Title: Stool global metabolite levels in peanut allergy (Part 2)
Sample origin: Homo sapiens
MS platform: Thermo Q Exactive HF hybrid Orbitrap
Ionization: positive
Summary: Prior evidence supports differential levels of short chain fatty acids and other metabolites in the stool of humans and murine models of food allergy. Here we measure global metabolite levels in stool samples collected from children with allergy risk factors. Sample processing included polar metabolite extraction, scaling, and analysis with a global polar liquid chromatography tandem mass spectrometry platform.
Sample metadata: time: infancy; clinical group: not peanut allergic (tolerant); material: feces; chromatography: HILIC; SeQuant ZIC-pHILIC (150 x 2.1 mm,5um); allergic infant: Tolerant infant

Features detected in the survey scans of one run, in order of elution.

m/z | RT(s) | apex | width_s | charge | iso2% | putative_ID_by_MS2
83.061 | 9 | 2.2e6 | 12 | 1 | - |
100.076 | 14 | 1.3e6 | 22 | - | - |
114.092 | 21 | 2.0e6 | 155 | 1 | - |
144.982 | 96 | 1.5e6 | 156 | - | - |
128.954 | 125 | 2.3e6 | 150 | 1 | - |
135.102 | 125 | 1.2e6 | 147 | 1 | - |
212.095 | 154 | 4.1e6 | 149 | 1 | 2 |
371.316 | 166 | 2.8e6 | 9 | 1 | - | Di(2-ethylhexyl) adipate, C22H42O4 [M+H]+
388.343 | 167 | 9.9e5 | 11 | 1 | - | C22H46NO4+
283.263 | 167 | 8.6e5 | 15 | 1 | - |
299.258 | 169 | 1.9e6 | 13 | 1 | - |
316.285 | 171 | 4.2e6 | 15 | 1 | - | C18H38NO3+
318.301 | 171 | 6.7e5 | 13 | 1 | - |
174.128 | 172 | 8.9e5 | 15 | 1 | - |
297.243 | 173 | 7.6e6 | 16 | 1 | - | C18H33O3+
314.269 | 173 | 4.9e6 | 14 | 1 | - |
303.232 | 173 | 1.6e6 | 13 | 1 | - |
326.233 | 173 | 1.4e6 | 13 | 1 | - |
312.254 | 173 | 8.1e5 | 13 | 1 | - |
295.227 | 175 | 1.5e7 | 16 | 1 | - | C18H31O3+
328.248 | 175 | 1.2e7 | 14 | 1 | - | C18H34NO4+
293.211 | 175 | 1.2e7 | 14 | 1 | - |
279.232 | 175 | 7.4e6 | 16 | 1 | - | C18H31O2+
311.222 | 175 | 6.9e6 | 16 | 1 | - | C18H31O4+
277.217 | 175 | 6.4e6 | 14 | 1 | - |
281.248 | 175 | 1.2e6 | 16 | 1 | - | C18H33O2+
259.191 | 175 | 8.0e5 | 11 | 1 | - |
330.264 | 178 | 1.3e7 | 14 | 1 | 1 | C18H36NO4+
275.201 | 178 | 1.0e6 | 14 | 1 | - |
404.207 | 179 | 1.1e7 | 11 | 1 | 1 | C22H30NO6+
309.206 | 179 | 3.2e6 | 17 | 1 | - |
291.196 | 179 | 2.1e6 | 14 | 1 | - |
332.280 | 179 | 2.0e6 | 11 | 1 | - | C18H38NO4+
315.253 | 179 | 2.0e6 | 11 | 1 | - | C18H35O4+
387.180 | 179 | 1.5e6 | 11 | 1 | - |
317.269 | 179 | 1.5e6 | 12 | 1 | - | C18H37O4+
342.227 | 179 | 1.0e6 | 12 | 1 | - |
334.296 | 179 | 6.7e5 | 12 | 1 | - |
313.238 | 181 | 4.4e6 | 14 | 1 | - | C18H33O4+
288.106 | 181 | 1.2e6 | 13 | 1 | - | C16H18NO2S+
243.183 | 181 | 7.6e5 | 14 | 2 | - |
223.097 | 181 | 7.5e5 | 14 | - | - |
232.170 | 181 | 7.1e5 | 13 | 1 | - |
344.244 | 183 | 1.6e6 | 17 | 1 | - | C18H34NO5+
300.160 | 187 | 1.2e7 | 18 | 1 | - | C18H22NO3+
266.139 | 189 | 1.4e6 | 11 | 1 | - | C14H20NO4+
203.122 | 189 | 1.3e6 | 9 | - | - |
199.181 | 189 | 1.0e6 | 11 | 1 | - | C11H23N2O+
293.136 | 190 | 2.1e6 | 9 | 1 | 4 |
229.138 | 190 | 2.0e6 | 9 | 1 | - |
187.127 | 190 | 1.5e6 | 11 | 1 | - |
225.196 | 192 | 4.8e6 | 11 | 1 | - | C13H24N2O [M+H]+
194.118 | 192 | 1.4e6 | 12 | 1 | - | C11H16NO2+
229.144 | 194 | 3.6e6 | 10 | 1 | - |
246.170 | 194 | 2.8e6 | 10 | 1 | - | C12H24NO4+
408.312 | 194 | 1.1e6 | 15 | 1 | - |
391.286 | 194 | 7.6e5 | 16 | 1 | - |
391.283 | 195 | 6.8e5 | 15 | 1 | - |
278.175 | 197 | 3.3e7 | 15 | 1 | 1 |
213.160 | 197 | 2.8e7 | 12 | 1 | - | C11H21N2O2+
171.149 | 197 | 2.0e7 | 12 | 1 | - |
348.275 | 197 | 1.5e6 | 13 | 1 | - |
210.113 | 197 | 1.4e6 | 12 | 1 | - |
236.128 | 199 | 3.7e6 | 12 | 1 | - |
175.090 | 199 | 7.4e5 | 12 | - | - |
279.171 | 200 | 6.7e6 | 11 | 1 | 1 | C15H23N2O3+
180.102 | 200 | 4.0e6 | 10 | 1 | - |
265.104 | 200 | 2.2e6 | 8 | 1 | 5 |
432.282 | 200 | 7.9e5 | 16 | 1 | - |
346.260 | 200 | 7.5e5 | 34 | 1 | - |
410.327 | 202 | 2.3e7 | 14 | 1 | 1 | C24H44NO4+
357.279 | 202 | 8.5e6 | 11 | 1 | 1 |
202.144 | 202 | 7.7e6 | 11 | 1 | - | C10H20NO3+
785.593 | 202 | 1.7e6 | 11 | 1 | 15 | C48H81O8+
146.118 | 202 | 1.7e6 | 11 | - | - | C7H16NO2+
221.075 | 204 | 2.7e6 | 13 | 1 | 3 | C11H13N2OS+
432.279 | 204 | 8.9e5 | 16 | 1 | - |
593.333 | 206 | 2.5e7 | 11 | 1 | 2 |
388.255 | 206 | 2.6e6 | 11 | 1 | - | C16H34O9 [M+NH4]+
164.074 | 206 | 8.5e5 | 9 | - | - |
591.318 | 208 | 4.4e7 | 11 | 1 | - |
245.186 | 208 | 2.5e7 | 11 | 1 | - |
344.228 | 208 | 5.1e6 | 8 | 1 | 7 | C14H30O8 [M+NH4]+
388.253 | 208 | 1.7e6 | 14 | 1 | - | C16H34O9 [M+NH4]+
156.139 | 208 | 1.6e6 | 9 | - | - |
157.134 | 208 | 1.6e6 | 9 | - | - |
159.113 | 208 | 9.5e5 | 9 | - | - |
222.112 | 208 | 7.3e5 | 11 | - | - |
234.134 | 208 | 7.1e5 | 9 | - | - |
220.100 | 209 | 5.3e6 | 9 | 1 | - |
300.202 | 211 | 6.0e6 | 7 | 1 | 17 | C12H26O7 [M+NH4]+
184.061 | 211 | 3.6e6 | 11 | - | - |
265.155 | 211 | 3.3e6 | 9 | 1 | - | Valylphenylalanine, C14H20N2O3 [M+H]+
188.128 | 211 | 3.1e6 | 13 | 1 | - | C9H18NO3+
309.094 | 211 | 7.5e5 | 10 | - | - |
316.223 | 211 | 6.8e5 | 13 | - | - |
231.171 | 213 | 4.6e7 | 11 | 1 | - | C11H23N2O3+
426.321 | 213 | 1.4e7 | 10 | 1 | 2 |
256.176 | 213 | 6.2e6 | 10 | 1 | - |
239.149 | 213 | 2.0e6 | 8 | 1 | - |
196.097 | 213 | 1.3e6 | 16 | - | - |
332.217 | 213 | 7.4e5 | 11 | 1 | 8 |
373.272 | 213 | 6.6e5 | 13 | 1 | - |
319.166 | 213 | 6.6e5 | 8 | - | - |
263.140 | 215 | 8.9e6 | 11 | 1 | 1 |
155.070 | 217 | 2.4e6 | 17 | 1 | - | C8H11O3+
252.123 | 219 | 9.3e5 | 23 | - | - |
198.058 | 221 | 4.3e6 | 13 | 1 | - |
249.126 | 221 | 1.3e6 | 38 | - | - | C10H21N2O3S+
212.149 | 222 | 5.7e6 | 17 | - | - |
182.081 | 222 | 1.2e6 | 15 | - | - |
230.158 | 222 | 9.6e5 | 30 | - | - |
208.097 | 224 | 7.9e5 | 21 | - | - |
174.113 | 225 | 7.0e6 | 19 | 1 | - | C8H16NO3+
212.095 | 225 | 3.2e6 | 16 | 1 | - |
195.123 | 227 | 1.1e7 | 19 | 1 | 1 |
144.048 | 227 | 3.1e6 | 12 | 1 | 3 |
114.092 | 228 | 1.0e7 | 14 | 1 | - |
145.097 | 228 | 1.6e6 | 12 | - | - |
143.118 | 228 | 1.1e6 | 12 | - | - |
295.165 | 228 | 1.0e6 | 37 | 1 | - | C15H23N2O4+
152.036 | 228 | 9.1e5 | 11 | - | - |
256.169 | 231 | 4.6e6 | 25 | 1 | 1 | C17H22NO+
152.104 | 231 | 2.1e6 | 6 | 1 | - |
219.113 | 233 | 7.1e5 | 21 | - | - |
152.105 | 234 | 2.5e6 | 10 | 1 | - |
167.086 | 234 | 1.7e6 | 25 | 1 | - |
255.065 | 234 | 1.1e6 | 20 | 1 | - |
151.626 | 234 | 6.6e5 | 18 | 2 | - |
152.071 | 236 | 5.6e8 | 20 | 1 | - |
110.060 | 236 | 7.9e6 | 17 | 1 | - |
193.097 | 236 | 9.5e5 | 17 | - | - |
295.166 | 236 | 9.0e5 | 33 | - | - | C15H23N2O4+
303.133 | 238 | 4.2e6 | 14 | 1 | - |
153.068 | 238 | 1.3e6 | 18 | 1 | 13 |
169.097 | 238 | 1.1e6 | 17 | - | - | C8H13N2O2+
219.113 | 238 | 6.6e5 | 10 | - | - |
152.105 | 239 | 2.2e6 | 4 | - | - |
152.037 | 239 | 1.8e6 | 15 | 1 | - |
152.037 | 242 | 2.6e6 | 17 | - | - |
152.104 | 242 | 1.9e6 | 7 | - | - |
251.138 | 243 | 1.4e6 | 10 | 1 | - |
104.071 | 245 | 1.8e6 | 22 | - | - |
152.106 | 245 | 9.3e5 | 6 | - | - |
251.139 | 246 | 8.7e5 | 14 | 1 | - |
100.076 | 249 | 9.1e7 | 18 | 1 | - |
196.097 | 249 | 7.3e5 | 12 | - | - |
168.123 | 253 | 8.5e6 | 23 | - | - |
151.097 | 253 | 8.1e6 | 20 | 1 | - |
249.127 | 253 | 8.5e5 | 29 | - | - |
174.055 | 254 | 8.6e5 | 42 | - | - |
144.982 | 255 | 6.7e5 | 39 | - | - |
217.155 | 259 | 1.6e7 | 57 | 1 | - |
181.072 | 259 | 1.8e6 | 16 | 1 | 4 |
263.139 | 259 | 1.5e6 | 41 | - | - |
164.093 | 259 | 1.1e6 | 14 | 1 | 4 |
118.087 | 263 | 2.7e6 | 20 | - | - |
140.034 | 269 | 2.2e6 | 28 | - | - |
131.082 | 271 | 1.1e7 | 20 | 1 | - |
88.076 | 271 | 1.2e6 | 17 | - | - |
237.123 | 271 | 7.4e5 | 45 | - | - |
248.114 | 273 | 6.8e5 | 20 | 1 | - |
89.072 | 274 | 5.5e6 | 19 | 1 | - |
192.069 | 276 | 5.8e6 | 41 | - | - |
155.082 | 279 | 1.5e6 | 19 | 1 | - |
144.982 | 280 | 6.2e6 | 16 | 1 | 40 |
190.108 | 280 | 1.1e6 | 45 | - | - |
142.087 | 287 | 8.6e5 | 60 | 1 | - |
151.062 | 288 | 6.6e7 | 25 | 1 | - |
124.040 | 288 | 7.0e5 | 6 | - | - |
154.098 | 292 | 1.5e7 | 24 | 1 | - | N-Acetylhistamine, C7H11N3O [M+H]+
127.051 | 292 | 1.5e6 | 10 | - | - |
160.097 | 293 | 2.2e7 | 25 | 1 | - |
153.066 | 297 | 2.3e7 | 22 | 1 | - |
127.051 | 297 | 1.9e6 | 9 | - | - |
168.066 | 300 | 4.8e7 | 18 | 1 | - |
229.155 | 300 | 2.6e7 | 101 | 1 | - |
166.050 | 300 | 4.9e6 | 18 | 1 | - |
69.046 | 300 | 2.0e6 | 14 | 1 | - |
281.150 | 300 | 9.8e5 | 31 | 1 | - | Val-Tyr, C14H20N2O4 [M+H]+
263.139 | 303 | 6.7e5 | 26 | - | - |
115.051 | 304 | 3.0e6 | 16 | - | - |
216.143 | 304 | 7.6e5 | 27 | - | - |
203.139 | 307 | 3.2e7 | 44 | - | - |
204.143 | 311 | 2.5e6 | 32 | - | - |
102.092 | 311 | 1.5e6 | 24 | 1 | - |
318.145 | 312 | 4.7e6 | 17 | 1 | - |
202.180 | 312 | 3.3e6 | 29 | 1 | - |
146.081 | 312 | 2.9e6 | 35 | - | - |
301.118 | 312 | 1.4e6 | 17 | 1 | - | C16H17N2O4+
186.076 | 315 | 1.6e6 | 28 | - | - |
212.103 | 316 | 9.2e5 | 35 | - | - |
140.082 | 317 | 6.7e5 | 18 | - | - |
233.150 | 324 | 1.8e7 | 45 | 1 | - |
124.064 | 324 | 6.9e5 | 11 | - | - |
124.014 | 324 | 6.8e5 | 6 | - | - |
126.055 | 325 | 6.7e5 | 30 | - | - |
124.064 | 329 | 1.1e6 | 11 | 1 | - |
124.015 | 329 | 1.1e6 | 7 | 1 | - |
276.107 | 329 | 6.7e5 | 10 | - | - |
124.040 | 331 | 2.0e8 | 23 | 1 | - |
298.129 | 331 | 1.3e6 | 14 | 1 | - | C14H20NO6+
298.128 | 332 | 1.5e6 | 32 | 1 | - | C14H20NO6+
240.087 | 333 | 1.1e6 | 13 | 1 | - | C11H14NO5+
124.065 | 333 | 7.7e5 | 11 | - | - |
226.119 | 335 | 8.8e6 | 29 | 1 | 1 |
240.086 | 335 | 1.1e6 | 23 | 1 | - | C11H14NO5+
113.071 | 336 | 1.4e6 | 16 | - | - |
141.066 | 336 | 1.4e6 | 18 | 1 | - |
133.097 | 338 | 1.4e6 | 17 | - | - |
192.066 | 339 | 3.8e6 | 20 | 1 | - |
247.129 | 341 | 2.9e6 | 20 | 1 | - |
217.119 | 342 | 2.0e6 | 18 | 1 | - | C9H16N2O4 [M+H]+
186.124 | 342 | 8.4e5 | 20 | - | - |
279.134 | 345 | 2.6e6 | 24 | - | - |
276.108 | 345 | 1.2e6 | 25 | - | - | C11H18NO7+
229.119 | 345 | 7.7e5 | 20 | - | - |
221.096 | 346 | 3.2e6 | 30 | - | - | C8H17N2O3S+
88.076 | 350 | 6.5e6 | 35 | 1 | - |
113.035 | 350 | 3.5e6 | 15 | - | - |
155.082 | 352 | 8.7e6 | 29 | 1 | 2 |
190.108 | 352 | 3.0e6 | 25 | 1 | - |
170.081 | 352 | 1.5e6 | 23 | - | - | C8H12NO3+
269.161 | 352 | 1.0e6 | 25 | 1 | - |
251.106 | 352 | 6.9e5 | 15 | - | - |
189.124 | 353 | 3.0e7 | 45 | 1 | - |
116.071 | 355 | 4.4e6 | 19 | 1 | - |
167.057 | 355 | 1.9e6 | 16 | 1 | - | C6H7N4O2+
188.092 | 355 | 1.7e6 | 28 | - | - |
160.097 | 358 | 4.2e6 | 31 | - | - |
264.144 | 360 | 1.5e7 | 37 | 1 | 1 | C11H22NO6+
154.050 | 360 | 2.2e6 | 20 | 1 | - |
246.145 | 360 | 1.9e6 | 24 | - | - |
268.104 | 364 | 2.4e6 | 19 | 1 | - |
219.134 | 369 | 1.9e7 | 49 | 1 | - |
257.113 | 369 | 9.7e6 | 20 | 1 | - |
272.059 | 369 | 3.1e6 | 15 | 1 | 2 | C11H14NO5S+
209.065 | 369 | 2.2e6 | 16 | 1 | - |
100.076 | 369 | 2.0e6 | 26 | - | - |
172.097 | 369 | 7.8e5 | 32 | - | - |
187.083 | 370 | 2.2e7 | 18 | 1 | - |
144.077 | 370 | 1.4e6 | 14 | 1 | - |
99.056 | 370 | 1.3e6 | 14 | - | - |
115.051 | 370 | 1.1e6 | 13 | - | - |
260.161 | 373 | 6.9e6 | 30 | 1 | 1 |
160.133 | 373 | 1.7e6 | 19 | 1 | - |
151.062 | 373 | 1.4e6 | 15 | 1 | - | C6H7N4O+
167.045 | 378 | 1.6e7 | 21 | 1 | - |
212.103 | 378 | 2.6e6 | 32 | 1 | - |
186.113 | 378 | 6.7e5 | 22 | - | - |
220.118 | 379 | 7.0e7 | 25 | 1 | - |
242.100 | 379 | 4.6e6 | 21 | 1 | - |
162.059 | 379 | 1.3e6 | 36 | 1 | 12 |
207.080 | 379 | 6.9e5 | 16 | 1 | - |
150.113 | 385 | 8.6e5 | 14 | - | - |
136.062 | 387 | 5.2e7 | 18 | 1 | - |
328.138 | 387 | 9.1e5 | 27 | 1 | - |
137.046 | 388 | 6.8e6 | 12 | 1 | - |
177.102 | 388 | 9.9e5 | 15 | 1 | - |
188.128 | 388 | 7.7e5 | 11 | - | - |
148.097 | 392 | 1.3e6 | 15 | 1 | - |
144.066 | 392 | 8.1e5 | 45 | - | - |
132.066 | 394 | 4.1e6 | 25 | - | - |
282.101 | 394 | 1.4e6 | 20 | - | - | C10H20NO6S+
268.118 | 394 | 1.2e6 | 20 | 1 | - | C13H18NO5+
112.040 | 394 | 6.9e5 | 10 | - | - |
174.113 | 397 | 2.1e6 | 9 | - | - |
166.073 | 398 | 3.5e7 | 19 | 1 | - |
74.061 | 398 | 3.2e6 | 12 | 1 | - |
86.061 | 398 | 1.9e6 | 19 | - | - |
240.087 | 398 | 7.6e5 | 17 | 1 | - |
171.077 | 400 | 5.7e7 | 22 | 1 | 1 |
215.103 | 402 | 4.2e6 | 20 | 1 | - |
270.133 | 402 | 3.5e6 | 11 | 1 | - | C13H20NO5+
189.087 | 402 | 2.8e6 | 19 | - | - |
114.067 | 402 | 2.3e6 | 12 | - | - |
146.081 | 405 | 7.5e6 | 24 | 1 | - |
155.071 | 405 | 1.0e6 | 61 | 1 | - | C8H11O3+
432.171 | 406 | 5.9e6 | 17 | 1 | 3 |
114.055 | 406 | 7.9e5 | 17 | - | - |
143.082 | 408 | 6.0e6 | 14 | 1 | - |
217.118 | 408 | 2.7e6 | 26 | - | - | C9H17N2O4+
175.108 | 409 | 1.1e7 | 23 | - | - |
241.155 | 409 | 5.9e6 | 18 | 1 | - | C12H21N2O3+
437.126 | 409 | 2.9e6 | 23 | 1 | 3 |
208.064 | 409 | 1.4e6 | 23 | 1 | - |
215.139 | 411 | 9.0e7 | 24 | 1 | - | C10H19N2O3+
144.102 | 411 | 5.7e6 | 18 | - | - |
255.144 | 411 | 7.4e5 | 30 | 1 | 15 |
166.125 | 413 | 7.3e5 | 4 | - | - |
247.128 | 417 | 7.2e5 | 15 | - | - |
232.118 | 417 | 7.2e5 | 25 | - | - |
229.155 | 418 | 1.9e8 | 24 | 1 | - |
166.049 | 418 | 1.2e6 | 6 | 1 | - |
115.087 | 420 | 1.2e6 | 14 | - | - |
255.146 | 420 | 7.3e5 | 34 | 1 | - |
166.086 | 421 | 3.7e8 | 19 | 1 | - |
141.066 | 421 | 9.5e7 | 25 | 1 | - |
103.055 | 421 | 2.0e6 | 19 | 1 | - |
229.092 | 421 | 7.2e5 | 15 | 1 | - |
120.081 | 423 | 5.2e7 | 19 | 1 | - |
176.114 | 423 | 1.6e7 | 19 | - | - |
166.047 | 423 | 1.6e6 | 7 | 1 | - |
246.145 | 423 | 9.2e5 | 13 | - | - |
164.074 | 425 | 1.9e6 | 18 | 1 | - | C6H14NO2S+
302.124 | 425 | 1.6e6 | 16 | 1 | - | C14H16N5O3+
166.125 | 426 | 1.5e6 | 21 | 1 | - |
166.049 | 426 | 8.4e5 | 12 | - | - |
129.105 | 427 | 6.8e5 | 15 | - | - |
162.076 | 429 | 3.8e6 | 32 | 1 | - |
184.118 | 429 | 2.9e6 | 22 | 1 | - | C6H18NO5+
302.125 | 429 | 1.9e6 | 7 | 1 | - | C14H16N5O3+
137.046 | 430 | 5.4e7 | 20 | 1 | - |
294.155 | 430 | 8.2e6 | 29 | - | - |
250.128 | 432 | 1.3e7 | 21 | 1 | 1 |
159.028 | 432 | 1.9e6 | 17 | 1 | - |
166.125 | 432 | 8.8e5 | 7 | - | - |
205.119 | 433 | 5.2e6 | 22 | - | - |
393.185 | 433 | 9.8e5 | 16 | 1 | - |
393.183 | 433 | 9.7e5 | 21 | 1 | - |
189.073 | 433 | 8.0e5 | 24 | - | - |
174.076 | 436 | 3.9e6 | 18 | 1 | - |
358.136 | 436 | 6.8e5 | 31 | 1 | - |
151.043 | 437 | 6.6e6 | 16 | 1 | 2 |
217.119 | 437 | 2.7e6 | 26 | - | - |
253.129 | 437 | 1.8e6 | 12 | - | - |
246.145 | 438 | 3.2e6 | 20 | 1 | 2 | C10H20N3O4+
133.032 | 438 | 1.1e6 | 16 | - | - |
239.052 | 438 | 6.9e5 | 16 | 1 | - |
176.092 | 441 | 2.3e6 | 19 | 1 | - |
171.077 | 441 | 1.3e6 | 6 | - | - |
158.081 | 441 | 1.3e6 | 29 | - | - |
155.071 | 441 | 8.8e5 | 45 | - | - |
152.071 | 441 | 8.8e5 | 5 | - | - |
167.037 | 442 | 1.8e6 | 15 | - | - |
212.095 | 443 | 8.8e6 | 29 | - | - |
217.155 | 445 | 3.7e6 | 16 | 1 | - |
358.133 | 445 | 7.5e5 | 29 | - | - |
126.067 | 448 | 1.4e6 | 12 | 1 | - | C5H8N3O+
132.074 | 448 | 1.2e6 | 8 | - | - |
140.071 | 449 | 4.4e6 | 14 | 1 | - |
137.027 | 452 | 9.0e6 | 19 | 1 | 2 |
132.129 | 452 | 2.1e6 | 9 | 1 | - |
132.128 | 452 | 7.5e5 | 7 | 1 | - |
133.099 | 455 | 1.1e6 | 19 | - | - |
132.075 | 456 | 2.1e6 | 7 | 1 | - |
87.100 | 456 | 1.6e6 | 11 | - | - |
244.130 | 456 | 8.8e5 | 19 | 1 | - |
244.128 | 456 | 7.8e5 | 14 | 1 | - |
173.129 | 456 | 7.6e5 | 20 | - | - |
217.097 | 456 | 6.6e5 | 14 | - | - |
133.105 | 458 | 3.6e7 | 20 | 1 | - |
139.119 | 458 | 1.4e7 | 17 | - | - |
132.075 | 458 | 2.4e6 | 11 | 1 | - |
312.113 | 458 | 7.9e5 | 13 | 1 | - |
227.139 | 458 | 7.3e5 | 21 | 1 | - |
92.111 | 458 | 6.6e5 | 16 | - | - |
168.066 | 459 | 7.9e5 | 11 | - | - |
203.103 | 459 | 7.2e5 | 16 | - | - |
186.087 | 460 | 7.7e6 | 10 | 1 | - |
198.088 | 460 | 5.3e6 | 9 | 1 | - | N-Acetylhistidine, C8H11N3O3 [M+H]+
132.130 | 460 | 2.2e6 | 25 | 3 | - |
134.106 | 460 | 2.1e6 | 17 | 1 | - |
294.119 | 460 | 1.3e6 | 16 | 1 | - | N-Acetylmuramic Acid, C11H19NO8 [M+H]+
215.103 | 460 | 8.2e5 | 18 | - | - |
271.074 | 462 | 2.7e6 | 12 | 1 | - |
144.102 | 462 | 1.7e6 | 18 | - | - |
294.117 | 462 | 1.6e6 | 12 | - | - | N-Acetylmuramic Acid, C11H19NO8 [M+H]+
271.075 | 464 | 2.4e6 | 12 | 1 | - |
230.113 | 464 | 8.6e5 | 19 | - | - |
203.103 | 464 | 7.3e5 | 24 | - | - |
160.097 | 465 | 8.2e6 | 12 | 1 | - | C7H14NO3+
141.036 | 465 | 3.2e6 | 13 | 1 | - |
130.050 | 465 | 2.8e6 | 11 | - | - |
169.097 | 465 | 7.8e5 | 18 | - | - |
81.045 | 467 | 1.5e6 | 6 | - | - |
150.078 | 467 | 1.2e6 | 15 | - | - |
122.072 | 467 | 7.8e5 | 13 | - | - |
141.066 | 468 | 8.3e8 | 15 | 1 | - |
123.056 | 468 | 7.3e7 | 11 | 1 | - |
95.061 | 468 | 3.3e6 | 15 | 1 | - |
226.107 | 468 | 2.0e6 | 11 | 1 | - | C11H16NO4+
300.340 | 468 | 8.9e5 | 15 | - | - |
232.128 | 468 | 8.0e5 | 18 | - | - |
167.057 | 470 | 1.8e7 | 13 | 1 | - | C6H7N4O2+
142.063 | 470 | 4.2e6 | 11 | 1 | 7 |
95.061 | 470 | 3.8e6 | 13 | 1 | - |
141.096 | 470 | 3.5e6 | 10 | 1 | - |
208.061 | 470 | 3.2e6 | 11 | 1 | - |
226.108 | 470 | 1.7e6 | 15 | 1 | - | C11H16NO4+
148.061 | 470 | 1.7e6 | 15 | - | - |
232.130 | 470 | 9.3e5 | 25 | - | - |
141.126 | 470 | 6.6e5 | 8 | - | - |
226.069 | 472 | 8.7e6 | 11 | 1 | - |
204.087 | 473 | 1.4e8 | 14 | 1 | - | C8H14NO5+
141.097 | 473 | 3.3e6 | 13 | 1 | - |
162.076 | 473 | 2.7e6 | 17 | 1 | - |
118.087 | 473 | 1.4e6 | 5 | - | - |
130.087 | 475 | 4.5e7 | 17 | 1 | - |
186.076 | 475 | 3.5e6 | 14 | - | - |
